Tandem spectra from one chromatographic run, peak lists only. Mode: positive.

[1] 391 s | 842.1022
# Ion m/z	relative abundance
840.118	30
837.261	43
827.762	27
818.056	29
796.198	29
701.624	29
700.765	26
682.605	26
680.459	27
679.468	46
563.379	27
561.355	45
554.400	29
447.313	89
441.299	28
343.011	26
337.116	57
291.229	28
273.182	45
264.195	44
262.199	35
253.846	29
187.130	35
186.115	28
175.130	100
157.121	43
157.104	30
117.088	66

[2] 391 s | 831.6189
# Ion m/z	relative abundance
830.055	34
829.562	100
795.535	26
737.495	33
679.466	58
621.420	58
619.392	26
563.378	49
561.361	22
505.332	54
447.295	56
389.252	72
331.728	30
302.712	35
302.210	51
291.217	25
273.187	96
244.166	93
233.173	29
215.142	78
186.122	85
175.130	86
157.120	22
117.088	50
115.072	31
101.092	37
99.076	29
81.026	26

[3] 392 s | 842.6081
# Ion m/z	relative abundance
842.618	86
840.204	56
839.651	50
833.617	67
796.519	64
795.543	49
737.497	79
720.502	44
621.413	68
564.372	41
563.375	100
507.374	59
505.333	80
486.839	41
409.280	41
389.264	53
337.101	59
316.242	45
313.202	64
302.188	53
275.069	44
255.152	77
244.165	77
233.177	56
215.147	83
186.119	56
175.125	77

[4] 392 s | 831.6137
# Ion m/z	relative abundance
830.057	98
829.560	49
795.540	33
737.504	56
679.456	51
622.432	34
621.418	50
563.369	51
561.358	32
505.330	44
447.290	57
389.257	61
360.245	31
331.223	26
302.709	46
302.208	53
273.186	93
264.183	33
244.164	100
233.176	30
215.144	76
186.120	58
175.131	80
157.120	57
117.088	86
115.072	41
101.092	46
99.077	54

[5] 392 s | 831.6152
# Ion m/z	relative abundance
830.064	29
829.551	86
796.546	21
795.540	42
738.497	28
737.501	41
735.495	31
679.463	44
622.424	35
621.421	65
563.375	62
561.366	31
505.334	78
447.297	68
389.254	55
331.238	20
302.207	76
273.182	58
244.163	81
233.172	41
215.142	100
206.138	42
186.122	97
175.131	72
157.103	33
117.088	77
101.092	26
99.076	36

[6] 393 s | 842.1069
# Ion m/z	relative abundance
840.051	37
811.949	42
793.760	49
621.421	57
619.397	55
603.404	43
523.399	40
485.338	52
461.005	39
456.741	34
449.296	43
447.291	100
376.849	37
365.138	51
337.109	88
331.236	40
306.736	54
291.210	34
283.263	33
272.051	55
267.176	39
252.138	51
250.080	52
244.167	82
215.166	34
215.142	39
157.099	82
108.081	39

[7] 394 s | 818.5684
# Ion m/z	relative abundance
600.447	8
465.335	9
425.307	14
387.284	8
367.277	16
350.261	9
349.256	20
337.106	10
320.239	17
291.218	50
263.187	9
262.200	22
233.172	82
224.168	12
204.152	51
195.148	12
176.133	16
175.130	100
166.123	43
157.118	64
137.103	44
117.087	78
115.071	38
108.083	59
101.090	25
99.076	25
87.039	14
81.065	8

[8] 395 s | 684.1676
# Ion m/z	relative abundance
681.496	13
663.450	14
523.390	18
490.953	10
483.355	14
425.308	17
366.137	26
350.267	13
337.109	15
291.222	23
235.177	12
233.178	27
233.118	10
215.156	12
204.152	12
195.147	14
175.130	61
166.126	42
159.136	15
157.110	10
137.102	25
118.090	14
117.088	100
115.073	24
108.081	17
101.093	12
99.076	40
87.034	13

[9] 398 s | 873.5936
# Ion m/z	relative abundance
873.604	100
871.626	10
871.128	4
870.634	4
865.727	5
778.937	4
675.439	4
650.579	4
618.710	4
610.023	4
561.365	5
523.367	5
505.296	4
497.507	4
418.297	4
356.904	5
337.108	9
321.242	5
300.053	4
294.204	4
282.198	7
273.180	4
244.166	4
214.134	7
175.133	11
163.072	5
157.103	5
106.032	5

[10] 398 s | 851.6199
# Ion m/z	relative abundance
541.377	13
465.337	19
426.313	27
425.309	16
408.308	13
407.299	35
349.749	16
349.259	22
337.108	18
320.241	13
291.223	35
263.188	14
262.193	93
234.173	27
233.170	100
231.159	34
204.155	33
195.143	26
175.131	90
166.127	28
159.128	14
157.119	21
137.101	42
117.086	70
115.071	55
101.092	33
99.075	22
87.040	14

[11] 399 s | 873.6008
# Ion m/z	relative abundance
873.603	100
871.620	5
871.127	12
870.095	4
848.055	4
826.578	4
816.273	4
755.958	4
749.412	4
737.518	8
735.479	4
677.446	4
603.446	4
533.263	6
506.332	4
446.275	6
440.963	4
396.030	5
371.037	4
321.208	4
302.696	4
257.024	4
244.164	6
242.059	5
222.087	5
215.119	4
181.083	6
169.082	4

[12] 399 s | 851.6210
# Ion m/z	relative abundance
483.344	14
465.848	16
425.311	20
350.250	11
349.759	11
349.257	27
322.726	12
320.747	13
320.240	27
291.216	64
262.207	18
251.176	10
234.173	12
233.176	70
224.164	12
204.154	54
200.118	15
195.146	23
175.130	100
166.125	24
159.136	11
137.102	30
117.088	87
115.071	17
108.082	41
101.092	23
99.075	43
87.038	19

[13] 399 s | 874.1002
# Ion m/z	relative abundance
874.102	100
872.135	11
871.623	9
871.573	3
871.121	4
870.848	3
860.810	4
795.543	3
776.365	3
679.473	6
613.161	3
533.161	3
449.755	3
430.302	3
421.950	3
398.272	3
371.120	3
361.958	4
351.744	4
331.730	4
302.203	4
273.187	9
269.223	3
265.248	3
233.172	8
219.042	3
153.124	3
100.076	3

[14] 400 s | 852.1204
# Ion m/z	relative abundance
523.390	9
483.346	11
465.335	11
378.280	9
367.268	14
349.257	21
320.734	10
320.238	25
291.720	17
291.217	50
262.195	54
234.178	12
233.174	93
231.159	10
215.164	16
204.152	42
195.144	17
175.132	100
166.124	31
159.136	16
157.120	19
137.104	34
117.087	47
115.071	34
108.082	28
101.092	25
99.076	36
87.039	17

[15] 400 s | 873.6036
# Ion m/z	relative abundance
873.598	100
872.098	3
871.630	8
871.131	2
870.034	2
863.107	2
853.584	3
836.557	2
816.627	2
795.549	2
778.511	2
741.621	2
739.525	2
737.507	4
680.461	3
618.459	2
563.375	3
505.324	3
447.311	2
417.197	2
309.232	2
253.163	2
214.096	2
185.112	2
176.135	2
159.135	2
132.937	2
83.068	2

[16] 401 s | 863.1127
# Ion m/z	relative abundance
859.079	33
795.542	31
737.504	38
679.456	59
677.446	36
621.417	40
563.386	46
505.330	40
447.304	49
418.285	23
389.256	63
360.751	24
360.251	54
331.226	55
302.711	36
302.207	90
291.213	24
273.185	100
244.166	90
233.171	46
215.144	90
186.122	76
175.131	48
157.119	57
117.088	61
115.071	33
101.092	28
99.077	43

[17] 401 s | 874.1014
# Ion m/z	relative abundance
874.105	100
872.590	12
872.124	6
871.997	1
871.631	7
871.334	2
871.094	2
853.592	2
850.116	2
830.997	1
822.895	2
795.545	3
737.498	2
679.458	1
679.430	1
622.423	2
621.419	2
505.329	1
447.300	3
418.790	2
389.264	3
302.209	2
291.225	1
186.121	2
175.131	4
159.136	1
118.092	1
117.086	3

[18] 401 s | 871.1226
# Ion m/z	relative abundance
871.135	89
866.800	30
827.242	31
810.247	37
802.001	30
733.543	39
671.406	30
564.380	54
563.376	100
561.391	33
543.369	35
506.362	48
453.990	33
418.287	52
359.020	34
286.162	36
273.181	36
248.817	47
215.107	37
209.089	34
186.120	36
175.129	55
158.979	42
157.115	30
157.096	52
123.051	35
118.090	42
117.090	55

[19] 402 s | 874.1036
# Ion m/z	relative abundance
874.105	100
872.599	12
872.139	4
872.109	4
871.627	11
871.135	9
870.117	1
858.530	1
853.572	2
835.603	1
795.528	1
679.479	2
658.451	2
622.430	1
621.473	1
621.418	3
562.372	1
448.312	2
433.993	2
390.252	1
337.100	2
322.222	2
244.165	2
215.147	2
199.980	1
187.126	1
173.115	2
81.023	3

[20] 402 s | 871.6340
# Ion m/z	relative abundance
871.625	100
854.887	14
853.579	16
795.543	19
793.721	15
737.507	23
679.465	23
563.382	16
505.333	22
485.381	17
418.299	24
389.262	30
371.241	21
365.139	13
337.109	20
291.223	20
289.205	14
273.189	22
258.053	14
248.054	13
235.166	14
228.104	13
215.138	13
186.121	28
175.135	40
117.086	16
101.096	18
80.940	14

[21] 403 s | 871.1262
# Ion m/z	relative abundance
871.121	100
863.192	20
862.615	25
859.442	18
854.560	18
805.416	24
738.501	28
711.260	17
679.453	36
621.413	28
577.119	19
563.314	27
505.305	16
445.278	17
431.223	16
417.264	16
389.252	24
360.243	17
357.114	16
348.192	20
331.728	27
300.229	17
273.185	17
244.170	20
206.137	22
186.127	36
101.092	38
87.040	20

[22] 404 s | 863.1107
# Ion m/z	relative abundance
795.544	31
737.499	30
680.463	21
679.456	36
621.413	31
563.377	34
505.336	28
447.294	30
389.254	20
360.250	24
331.729	29
331.226	42
302.206	51
293.200	17
291.219	29
273.186	67
244.165	100
235.157	35
233.171	45
215.143	97
206.135	19
186.124	58
175.131	55
157.119	26
157.100	38
117.088	43
115.072	43
101.093	25

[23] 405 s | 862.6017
# Ion m/z	relative abundance
853.582	30
795.552	37
737.506	34
679.458	32
621.425	42
563.378	28
561.362	20
503.322	20
447.294	20
418.298	17
389.259	53
360.746	18
331.229	57
302.209	48
273.185	90
244.162	87
233.178	35
215.143	100
186.121	74
175.130	59
159.136	18
157.120	37
157.104	24
118.091	24
117.086	60
115.075	18
101.092	45
87.039	28

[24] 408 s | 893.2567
# Ion m/z	relative abundance
520.135	10
447.117	12
446.832	9
446.121	24
445.120	39
430.086	14
429.088	30
389.257	14
373.098	11
372.100	20
371.103	49
359.027	18
358.070	9
357.072	10
356.063	13
355.069	100
331.726	10
302.209	10
299.064	21
285.009	9
281.054	18
273.193	10
266.998	20
243.169	11
223.065	16
209.078	11
185.115	12
101.092	21

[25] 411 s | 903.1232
# Ion m/z	relative abundance
903.121	100
901.620	31
901.425	4
901.118	3
900.632	4
900.518	3
883.336	3
737.505	4
666.548	3
644.437	3
624.133	3
621.413	3
596.794	3
542.822	2
527.255	2
505.328	9
490.322	3
455.798	3
450.845	3
426.248	4
322.725	3
267.078	3
215.150	2
198.120	3
149.049	2
134.083	3
117.084	3
99.077	2

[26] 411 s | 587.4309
# Ion m/z	relative abundance
553.426	8
542.416	8
539.997	11
497.022	9
483.347	13
408.304	9
398.051	8
359.092	7
358.269	9
319.128	8
310.230	10
291.227	9
273.201	8
244.164	12
235.207	7
234.969	7
234.203	8
233.170	29
209.063	8
194.780	7
175.132	65
166.128	14
142.936	7
137.104	31
117.087	100
108.083	41
87.039	10
83.077	11

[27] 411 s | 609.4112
# Ion m/z	relative abundance
609.414	100
599.240	7
589.593	8
588.299	9
582.898	8
563.367	8
562.970	9
539.267	7
441.176	8
423.174	8
409.002	7
399.756	8
365.135	8
262.127	8
261.133	9
256.135	7
250.869	7
214.117	8
213.131	10
203.088	7
202.982	8
194.767	7
193.773	15
185.983	8
163.071	8
137.106	10
121.096	7
108.086	14

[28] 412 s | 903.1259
# Ion m/z	relative abundance
903.128	100
901.617	26
901.166	4
901.131	3
900.631	9
900.136	11
899.061	4
894.707	3
822.509	3
820.002	4
795.558	6
770.222	4
621.414	5
557.066	3
514.371	4
505.340	3
446.800	4
430.314	4
331.225	5
299.080	4
256.199	3
244.171	7
215.153	3
186.124	8
176.116	3
175.120	5
157.107	7
81.026	4

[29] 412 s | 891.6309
# Ion m/z	relative abundance
888.608	29
888.102	63
887.589	40
853.584	38
796.537	21
795.548	26
737.505	32
621.411	29
563.383	21
505.339	38
447.292	26
389.268	58
360.251	26
331.223	37
302.203	71
291.213	24
274.186	20
273.186	100
245.169	26
244.165	84
233.173	19
215.145	21
186.122	86
175.131	59
157.123	57
117.084	52
101.092	58
99.076	41

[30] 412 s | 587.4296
# Ion m/z	relative abundance
483.374	8
465.345	13
425.296	8
389.266	8
367.278	12
349.258	12
311.018	8
302.111	13
262.194	8
242.088	12
234.179	11
233.172	33
213.120	11
195.146	9
176.133	19
175.129	43
166.129	14
157.119	30
153.076	12
146.106	22
137.103	49
118.091	26
117.087	77
115.071	27
108.082	100
101.092	8
99.077	21
87.039	17

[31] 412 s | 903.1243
# Ion m/z	relative abundance
903.123	100
901.618	14
901.295	5
901.140	7
900.642	3
891.639	3
857.917	3
822.091	3
662.447	3
631.819	3
621.419	3
592.377	2
563.376	5
505.331	3
447.297	4
357.779	3
291.713	3
281.689	3
281.172	3
277.811	3
273.183	5
244.166	4
243.153	3
242.103	3
235.158	4
217.862	2
215.143	2
177.120	2

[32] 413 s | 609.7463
# Ion m/z	relative abundance
609.747	100
607.596	38
487.750	18
467.306	20
445.137	20
441.293	19
365.130	29
358.701	18
328.710	24
327.340	16
325.100	22
310.312	27
289.082	18
283.248	18
262.116	16
247.042	18
233.179	16
233.111	38
232.133	17
231.057	22
214.115	20
201.157	17
192.057	17
178.996	15
175.134	18
175.091	16
174.072	16
117.083	26

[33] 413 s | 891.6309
# Ion m/z	relative abundance
888.097	37
887.598	21
796.563	19
795.550	28
737.506	41
679.453	33
621.419	38
563.379	28
505.851	32
505.350	27
447.298	47
389.253	38
360.251	35
331.731	23
331.232	39
302.206	59
291.219	20
273.187	93
244.165	100
233.173	22
215.144	64
186.122	28
175.130	50
157.118	22
117.088	32
115.071	38
99.076	22
81.026	21

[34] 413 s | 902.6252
# Ion m/z	relative abundance
902.622	100
900.647	7
900.146	7
892.138	3
885.274	3
853.580	3
823.547	2
810.812	2
702.963	2
679.456	4
621.418	4
563.362	2
527.354	3
447.315	2
416.260	3
389.775	2
337.107	3
331.227	5
302.221	3
291.222	2
273.697	3
244.167	3
233.176	2
207.138	2
186.143	2
186.120	6
99.074	3
81.025	2

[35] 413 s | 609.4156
# Ion m/z	relative abundance
609.414	100
583.572	5
526.974	5
525.361	7
474.283	8
417.272	6
409.760	5
408.294	5
380.741	5
380.248	5
338.138	5
332.217	5
328.180	11
290.156	5
264.278	7
261.126	9
252.272	6
252.193	5
247.046	8
233.109	5
232.117	6
213.121	9
203.081	6
186.122	6
133.972	5
131.069	7
117.083	7
115.073	8

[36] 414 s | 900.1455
# Ion m/z	relative abundance
900.144	100
892.633	26
866.660	41
846.071	26
777.545	29
736.965	23
679.441	32
623.133	24
621.413	40
608.696	31
592.410	24
507.343	33
429.276	22
419.295	34
411.214	24
389.253	32
360.743	24
331.737	26
330.853	22
273.187	24
257.982	22
233.180	46
221.049	30
206.138	58
201.862	24
187.130	26
186.122	27
175.128	63

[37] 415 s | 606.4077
# Ion m/z	relative abundance
433.321	43
416.245	39
415.244	57
409.743	46
386.758	46
386.731	38
386.228	71
365.142	45
357.194	61
351.230	74
337.113	52
320.186	46
319.180	53
299.149	45
290.158	61
233.169	69
233.133	39
194.772	69
194.100	81
174.067	42
158.976	63
157.121	39
155.078	100
149.089	37
137.105	65
125.064	42
117.091	74
108.082	96

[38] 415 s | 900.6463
# Ion m/z	relative abundance
900.647	100
853.582	38
853.210	31
841.373	25
838.130	25
796.950	25
795.595	24
737.502	78
661.433	29
650.971	34
563.379	42
513.024	29
421.091	24
379.258	30
324.068	26
301.082	24
295.147	28
273.185	41
256.913	31
244.158	24
233.178	27
226.983	25
200.055	24
187.131	38
183.981	25
173.115	26
157.100	33
137.104	25

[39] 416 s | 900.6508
# Ion m/z	relative abundance
900.654	100
898.181	30
889.514	20
853.605	34
825.081	20
796.563	16
795.538	18
750.523	16
680.453	24
653.077	15
621.413	23
580.357	15
563.379	15
561.361	16
418.290	15
415.173	16
409.111	15
322.228	17
310.191	15
292.239	17
273.185	33
264.703	20
252.161	15
235.162	16
215.141	16
175.130	34
101.094	15
99.074	25

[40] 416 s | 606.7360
# Ion m/z	relative abundance
604.104	36
598.862	26
535.917	26
525.333	29
445.815	26
415.735	33
357.721	27
357.231	34
356.783	30
324.284	33
299.160	27
291.148	33
290.165	27
233.137	41
232.110	59
215.125	28
209.006	29
194.101	28
193.771	100
193.021	37
174.066	66
157.118	49
137.104	33
118.084	29
117.088	37
108.081	62
101.090	27
87.035	28

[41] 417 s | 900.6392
# Ion m/z	relative abundance
900.637	95
891.622	31
880.690	27
854.567	25
795.551	46
795.064	28
787.056	32
748.059	34
621.416	100
583.905	29
474.235	26
458.863	28
447.290	40
309.156	26
308.253	27
302.216	47
291.719	32
273.187	33
266.128	35
233.170	48
206.134	27
175.127	34
133.082	38
125.127	31
115.071	60
101.077	26
89.043	29
87.037	33

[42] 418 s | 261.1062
# Ion m/z	relative abundance
258.889	20
254.900	34
253.909	28
251.914	100
251.884	39
243.882	38
238.879	27
234.897	53
230.870	33
229.895	29
226.879	29
225.022	20
220.876	56
219.042	33
218.876	28
210.881	30
206.964	28
206.042	37
187.005	24
180.974	37
176.123	27
118.961	20
97.056	24

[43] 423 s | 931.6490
# Ion m/z	relative abundance
931.644	100
929.667	13
929.289	4
929.178	9
928.778	5
928.725	4
928.646	4
905.592	3
902.611	4
888.963	4
857.899	4
760.027	4
737.512	6
737.479	5
737.370	3
730.337	4
575.915	3
563.391	5
538.098	4
501.897	3
418.329	3
291.191	3
281.140	5
264.181	4
244.164	4
232.110	3
206.136	4
118.090	3

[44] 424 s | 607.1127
# Ion m/z	relative abundance
605.303	7
588.469	12
581.040	11
559.032	7
411.781	7
378.036	8
371.235	10
367.263	20
349.259	14
337.109	10
311.321	9
309.226	7
295.151	8
293.315	9
291.220	14
262.196	8
233.174	12
204.147	11
195.140	9
175.130	80
166.124	47
157.120	10
137.104	23
117.087	100
115.072	36
108.082	52
99.081	12
87.037	7

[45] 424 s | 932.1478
# Ion m/z	relative abundance
932.146	100
930.631	9
930.226	3
930.162	9
929.682	8
929.174	11
796.558	4
754.033	2
737.510	2
680.449	2
631.316	2
563.382	3
447.300	5
406.747	3
389.255	3
351.114	3
331.229	2
301.156	4
247.206	2
242.203	2
235.156	2
215.148	3
206.140	2
177.000	2
166.123	2
157.106	4
119.093	2
81.067	2

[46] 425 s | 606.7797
# Ion m/z	relative abundance
604.486	11
553.886	10
483.358	15
427.314	10
424.891	11
378.288	10
368.267	13
349.258	12
341.350	14
291.210	11
273.138	10
271.153	12
234.174	12
233.172	48
204.154	23
176.133	16
175.129	100
166.127	28
157.118	23
157.097	11
151.143	9
137.103	58
117.087	79
115.067	18
108.081	54
99.075	28
93.068	10
87.038	32

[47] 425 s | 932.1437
# Ion m/z	relative abundance
932.145	100
930.633	11
930.506	5
930.166	10
929.652	7
929.383	4
929.158	9
882.189	4
853.592	3
750.011	3
738.518	3
682.014	3
621.413	3
618.974	2
545.413	3
447.290	3
390.254	4
358.141	2
355.085	2
302.210	3
291.216	4
290.149	2
273.190	5
232.110	4
205.143	3
203.097	4
157.102	3
87.040	3

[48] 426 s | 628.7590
# Ion m/z	relative abundance
628.756	100
625.025	14
621.421	7
585.635	7
563.378	12
540.286	8
467.292	6
342.208	5
325.896	5
324.883	5
319.178	7
313.206	7
306.203	5
305.878	6
299.170	7
266.997	5
233.216	5
214.120	8
213.785	5
203.100	7
193.775	9
175.127	9
175.088	9
163.005	6
155.070	7
119.081	6
117.084	10
108.080	9

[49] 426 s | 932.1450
# Ion m/z	relative abundance
932.148	100
930.244	3
930.170	6
929.669	10
929.165	9
928.493	2
927.491	2
873.299	2
860.179	2
853.625	2
796.564	2
738.508	2
679.459	3
549.044	2
534.341	3
484.927	2
480.714	2
389.246	2
337.110	4
302.205	3
244.158	3
223.133	2
217.036	2
186.121	4
157.118	3
139.069	2
117.085	3
115.073	4

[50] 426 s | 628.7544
# Ion m/z	relative abundance
628.759	100
626.417	5
625.026	9
590.026	6
545.861	7
415.742	6
386.229	6
357.207	11
351.234	6
325.215	10
309.276	5
288.070	5
263.140	5
234.113	5
233.169	9
233.128	5
233.105	7
232.113	10
213.784	6
213.116	5
193.773	9
186.121	6
182.952	6
175.133	12
154.058	5
135.846	6
117.090	9
81.030	5

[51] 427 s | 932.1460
# Ion m/z	relative abundance
932.147	100
930.622	2
930.544	2
930.175	10
929.669	9
929.163	8
920.649	2
866.703	2
853.593	2
680.466	2
485.344	2
476.583	2
420.936	2
390.281	2
389.269	2
360.245	2
293.204	1
273.183	2
245.172	2
244.162	3
223.095	2
215.141	2
206.131	2
177.122	2
175.130	2
157.102	3
115.069	4
99.076	3

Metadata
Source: Homo sapiens
Instrument: maXis
Clinical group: healthy
Material: feces
Data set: DrugMetabolism
Tags: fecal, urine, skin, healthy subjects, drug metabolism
